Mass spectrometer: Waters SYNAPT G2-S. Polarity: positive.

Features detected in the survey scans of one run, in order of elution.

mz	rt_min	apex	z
397.309	7.12	6.3e2	-
467.225	7.18	8.1e2	-
377.231	7.18	7.8e2	-
102.955	7.18	3.4e2	-
523.287	7.24	1.6e3	-
205.122	7.24	1.5e3	-
491.260	7.24	5.8e2	-
519.253	7.24	5.5e2	-
280.096	7.24	5.3e2	-
485.266	7.32	1.8e3	-
412.284	7.32	1.0e3	-
495.255	7.32	1.0e3	-
309.204	7.32	6.4e2	-
199.181	7.32	5.1e2	-
429.240	7.32	5.1e2	-
635.378	7.32	4.6e2	-
247.132	7.32	2.7e2	-
395.168	7.37	2.1e3	-
289.178	7.37	1.9e3	-
203.180	7.37	1.5e3	-
175.112	7.37	5.2e2	-
479.259	7.37	4.6e2	-
181.072	7.37	4.0e2	-
201.955	7.37	3.2e2	-
167.987	7.37	2.6e2	-
226.158	7.37	2.4e2	-
133.975	7.37	2.2e2	-
140.069	7.45	1.3e3	-
299.182	7.45	9.4e2	-
419.204	7.45	8.3e2	-
287.163	7.45	6.2e2	-
435.236	7.45	5.9e2	-
126.960	7.45	5.7e2	-
140.995	7.45	4.8e2	-
449.250	7.51	2.1e3	-
493.276	7.51	2.0e3	-
515.221	7.51	6.1e2	-
317.212	7.51	4.7e2	-
253.195	7.51	2.5e2	-
117.960	7.59	8.5e2	-
329.172	7.65	2.0e3	-
323.183	7.65	1.5e3	-
247.166	7.65	4.6e2	-
252.124	7.65	3.9e2	-
174.129	7.65	3.9e2	-
339.247	7.65	3.3e2	-
145.103	7.65	3.1e2	-
291.155	7.65	2.8e2	-
220.934	7.65	2.2e2	-
263.126	7.65	2.2e2	-
153.066	7.65	2.2e2	-
316.321	7.70	2.1e3	-
115.965	7.70	1.8e3	-
292.225	7.70	9.0e2	-
345.203	7.70	6.1e2	-
323.146	7.70	2.7e2	-
133.064	7.78	1.2e3	-
338.266	7.78	1.1e3	-
293.172	7.78	9.4e2	-
385.179	7.78	5.0e2	-
133.931	7.78	1.6e2	-
423.197	7.84	1.3e3	-
191.178	7.84	8.2e2	-
311.220	7.84	2.5e2	-
411.197	7.84	2.1e2	-
271.167	7.84	1.9e2	-
225.111	7.84	1.8e2	-
149.096	7.92	1.8e3	-
258.279	7.92	1.7e3	-
100.511	7.92	6.8e2	-
149.060	7.92	4.0e2	-
488.280	7.92	1.8e2	-
100.957	7.98	2.1e3	-
186.186	7.98	1.3e3	-
281.210	7.98	2.5e2	-
178.123	7.98	2.4e2	-
215.888	7.98	1.9e2	-
259.167	8.05	1.5e3	-
141.984	8.05	1.4e3	-
351.216	8.05	1.0e3	-
329.229	8.05	7.0e2	-
466.298	8.05	3.4e2	-
295.149	8.05	1.6e2	-
175.134	8.11	1.0e3	-
283.187	8.11	9.2e2	-
286.309	8.11	5.7e2	-
295.226	8.11	4.1e2	-
353.173	8.11	2.5e2	-
339.177	8.11	2.2e2	-
355.152	8.11	2.0e2	-
124.965	8.17	1.4e3	-
351.213	8.17	8.3e2	-
291.193	8.17	4.7e2	-
268.301	8.17	3.6e2	-
207.099	8.17	3.0e2	-
367.245	8.17	3.0e2	-
321.240	8.17	2.9e2	-
345.206	8.17	2.5e2	-
134.070	8.17	1.9e2	-
137.108	8.17	1.6e2	-
